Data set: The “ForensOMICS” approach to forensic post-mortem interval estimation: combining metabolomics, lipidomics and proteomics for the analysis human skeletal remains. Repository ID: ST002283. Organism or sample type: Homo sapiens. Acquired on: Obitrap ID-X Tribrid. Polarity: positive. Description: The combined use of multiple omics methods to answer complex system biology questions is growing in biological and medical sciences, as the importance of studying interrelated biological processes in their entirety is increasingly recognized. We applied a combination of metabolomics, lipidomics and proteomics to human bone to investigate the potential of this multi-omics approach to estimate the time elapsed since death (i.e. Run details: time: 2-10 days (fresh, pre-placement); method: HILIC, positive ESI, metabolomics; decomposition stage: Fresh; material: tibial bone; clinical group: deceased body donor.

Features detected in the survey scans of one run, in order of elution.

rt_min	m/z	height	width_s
3.20	288.155	1.3e5	12
3.20	621.769	1.1e5	11
3.20	528.405	1.1e5	30
3.20	518.316	1.0e5	6
3.20	225.159	1.0e5	9
3.20	255.206	9.7e4	6
3.20	327.165	9.4e4	8
3.20	260.185	9.4e4	6
3.20	616.958	9.3e4	9
3.20	727.023	9.2e4	22
3.20	901.622	8.7e4	3
3.20	438.234	8.0e4	16
3.20	496.303	8.0e4	4
3.20	268.201	7.8e4	5
3.20	740.462	7.6e4	2
3.20	815.075	7.5e4	6
3.20	636.444	7.1e4	5
3.20	452.394	7.0e4	28
3.20	797.997	7.0e4	10
3.20	877.662	6.9e4	22
3.20	253.154	6.8e4	7
3.20	866.095	6.5e4	7
3.20	668.982	6.2e4	18
3.20	540.329	6.1e4	6
3.20	708.510	5.8e4	2
3.20	612.425	5.7e4	6
3.21	386.239	1.5e5	6
3.22	410.171	3.2e5	5
3.22	115.123	1.5e5	5
3.23	329.004	1.2e5	107
3.23	420.221	7.7e4	5
3.23	176.056	6.2e4	3
3.23	214.154	6.2e4	4
3.24	535.399	3.0e5	29
3.24	341.181	2.6e5	6
3.24	385.208	2.3e5	7
3.24	328.149	1.7e5	4
3.24	297.180	1.3e5	5
3.24	380.190	1.2e5	5
3.24	821.568	1.0e5	26
3.24	350.132	9.8e4	5
3.24	222.084	9.1e4	3
3.24	295.176	8.4e4	6
3.24	352.231	8.3e4	4
3.24	270.217	7.3e4	3
3.24	512.414	6.2e4	23
3.24	946.151	6.0e4	13
3.25	778.044	1.9e5	5
3.25	350.168	1.7e5	3
3.25	219.174	1.0e5	5
3.25	398.239	1.0e5	5
3.25	993.745	1.0e5	18
3.25	393.210	9.6e4	4
3.25	612.503	6.6e4	7
3.25	568.477	6.6e4	27
3.26	153.065	3.8e5	4
3.26	791.558	3.8e5	28
3.26	259.176	3.5e5	6
3.26	527.903	3.1e5	30
3.26	140.070	3.1e5	5
3.26	363.163	2.7e5	4
3.26	734.018	2.5e5	27
3.26	835.584	2.4e5	14
3.26	564.265	2.3e5	3
3.26	129.065	2.2e5	5
3.26	272.171	2.1e5	4
3.26	286.187	2.1e5	3
3.26	463.227	2.0e5	3
3.26	407.189	1.9e5	6
3.26	624.454	1.7e5	7
3.26	112.075	1.5e5	5
3.26	154.049	1.5e5	4
3.26	684.560	1.4e5	17
3.26	245.149	1.2e5	8
3.26	558.415	1.2e5	20
3.26	358.148	1.1e5	4
3.26	310.137	1.1e5	7
3.26	438.378	1.0e5	22
3.26	128.143	9.9e4	4
3.26	375.166	9.7e4	5
3.26	817.642	9.6e4	16
3.26	964.711	9.5e4	16
3.26	179.130	9.5e4	3
3.26	562.342	9.2e4	7
3.26	414.174	8.9e4	3
3.26	336.166	7.9e4	3
3.26	379.195	7.8e4	6
3.26	187.107	7.8e4	5
3.26	622.439	7.7e4	15
3.26	506.391	7.4e4	20
3.26	392.192	7.4e4	4
3.26	483.877	7.4e4	32
3.26	113.034	7.4e4	3
3.26	584.355	7.0e4	7
3.26	607.762	7.0e4	25
3.26	349.183	6.9e4	9
3.26	468.388	6.9e4	34
3.26	263.111	6.9e4	13
3.26	266.089	6.8e4	3
3.26	273.191	6.7e4	3
